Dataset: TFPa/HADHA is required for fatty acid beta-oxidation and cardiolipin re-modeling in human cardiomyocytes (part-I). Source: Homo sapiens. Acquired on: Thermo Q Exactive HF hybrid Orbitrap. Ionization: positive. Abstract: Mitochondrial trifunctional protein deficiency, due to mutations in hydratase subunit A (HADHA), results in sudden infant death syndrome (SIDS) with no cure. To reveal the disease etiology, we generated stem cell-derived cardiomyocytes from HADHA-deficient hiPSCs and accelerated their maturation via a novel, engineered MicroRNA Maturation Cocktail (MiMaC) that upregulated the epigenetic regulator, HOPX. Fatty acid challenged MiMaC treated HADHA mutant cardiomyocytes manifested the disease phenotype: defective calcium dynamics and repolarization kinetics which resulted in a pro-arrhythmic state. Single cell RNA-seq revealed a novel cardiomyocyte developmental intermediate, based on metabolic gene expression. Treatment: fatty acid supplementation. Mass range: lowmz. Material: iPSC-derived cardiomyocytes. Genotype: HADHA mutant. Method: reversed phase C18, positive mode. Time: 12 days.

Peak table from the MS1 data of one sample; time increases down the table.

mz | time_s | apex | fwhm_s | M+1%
285.2787 | 195 | 2.3e5 | 2 | -
141.0004 | 195 | 2.9e6 | 32 | -
449.2849 | 195 | 6.4e5 | 4 | -
420.2898 | 195 | 5.7e5 | 4 | -
439.2560 | 195 | 5.5e5 | 3 | -
163.1328 | 195 | 3.0e6 | 2 | -
135.0837 | 195 | 3.9e5 | 5 | -
284.2946 | 195 | 2.5e5 | 3 | -
352.2480 | 196 | 4.5e5 | 10 | -
336.3259 | 196 | 3.9e5 | 3 | 29
568.3785 | 196 | 3.8e5 | 4 | 42
269.2262 | 196 | 2.1e5 | 4 | -
256.2272 | 197 | 4.9e5 | 2 | 18
458.4203 | 197 | 2.3e5 | 2 | -
628.1947 | 198 | 2.1e6 | 2 | 61
317.1148 | 199 | 3.4e5 | 9 | 25
211.1934 | 199 | 3.2e5 | 8 | -
125.1074 | 199 | 2.8e5 | 40 | -
225.2091 | 199 | 2.7e5 | 8 | -
164.9299 | 200 | 2.2e5 | 9 | -
187.0575 | 202 | 3.9e5 | 80 | -
163.1328 | 202 | 3.0e6 | 6 | -
256.2271 | 202 | 3.8e5 | 2 | -
703.5075 | 202 | 3.8e5 | 2 | 61
681.4946 | 203 | 3.9e5 | 2 | 78
214.1088 | 203 | 2.2e5 | 9 | -
659.4814 | 204 | 4.7e5 | 2 | 76
691.4184 | 204 | 1.3e6 | 3 | 38
637.4682 | 204 | 6.5e5 | 2 | 49
422.3260 | 205 | 3.5e5 | 3 | -
435.3216 | 205 | 3.1e6 | 3 | 34
464.3732 | 205 | 2.5e6 | 3 | 34
167.0338 | 205 | 1.2e6 | 3 | -
450.3576 | 205 | 1.1e6 | 3 | 34
798.5877 | 205 | 1.1e6 | 2 | 51
471.2249 | 205 | 6.3e5 | 3 | 29
121.0284 | 205 | 6.1e5 | 3 | -
261.1484 | 205 | 6.1e5 | 3 | -
615.4549 | 205 | 5.4e5 | 2 | 74
481.2535 | 205 | 3.4e5 | 2 | -
